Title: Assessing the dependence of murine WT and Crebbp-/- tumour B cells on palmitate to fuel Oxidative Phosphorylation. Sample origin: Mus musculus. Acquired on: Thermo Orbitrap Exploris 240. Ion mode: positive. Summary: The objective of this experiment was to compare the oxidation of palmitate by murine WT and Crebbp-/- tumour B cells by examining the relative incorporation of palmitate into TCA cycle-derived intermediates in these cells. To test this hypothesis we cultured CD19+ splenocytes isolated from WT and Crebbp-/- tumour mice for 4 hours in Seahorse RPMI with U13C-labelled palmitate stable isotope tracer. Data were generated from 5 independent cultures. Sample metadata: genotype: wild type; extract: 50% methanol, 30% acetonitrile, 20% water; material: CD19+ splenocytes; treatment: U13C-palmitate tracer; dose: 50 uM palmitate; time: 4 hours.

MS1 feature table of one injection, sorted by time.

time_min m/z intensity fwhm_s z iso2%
10.89 779.702 7.3e4 22 - -
10.91 212.088 2.5e5 21 - -
10.91 710.365 2.2e5 25 - -
10.94 714.727 1.5e5 18 - -
10.94 710.651 6.5e4 35 - -
10.94 445.996 4.6e4 83 - -
10.95 543.142 5.5e4 68 - -
10.97 827.923 1.7e5 47 - -
10.97 298.187 4.1e4 12 - -
10.99 189.160 5.6e5 9 1 -
10.99 177.958 8.3e4 177 - -
10.99 486.281 7.5e4 59 - -
10.99 281.939 5.3e4 87 - -
10.99 185.128 4.3e4 11 - -
11.00 212.088 2.9e5 59 - -
11.00 621.319 1.9e5 29 - -
11.03 714.894 1.5e5 5 - -
11.03 369.250 5.5e4 10 - -
11.03 473.995 4.8e4 52 - -
11.03 342.202 4.4e4 104 - -
11.03 467.978 4.1e4 23 - -
11.05 779.792 5.9e4 11 - -
11.05 340.884 4.0e4 128 - -
11.06 714.643 1.6e5 10 - -
11.08 715.061 7.1e4 11 - -
11.10 357.250 1.4e5 15 - -
11.10 104.069 9.0e4 8 - -
11.15 194.085 7.1e5 7 - -
11.15 179.128 7.0e4 13 - -
11.15 188.176 4.7e4 66 - -
11.16 212.101 3.0e5 33 - -
11.16 203.007 1.7e5 222 - -
11.18 218.984 2.1e5 216 - -
11.19 598.069 7.2e4 10 - -
11.21 212.139 4.3e4 9 - -
11.23 423.183 2.5e5 293 - -
11.23 215.094 1.3e5 15 - -
11.23 243.158 4.2e4 13 - -
11.24 194.085 7.6e5 4 - -
11.26 172.133 1.0e5 502 - -
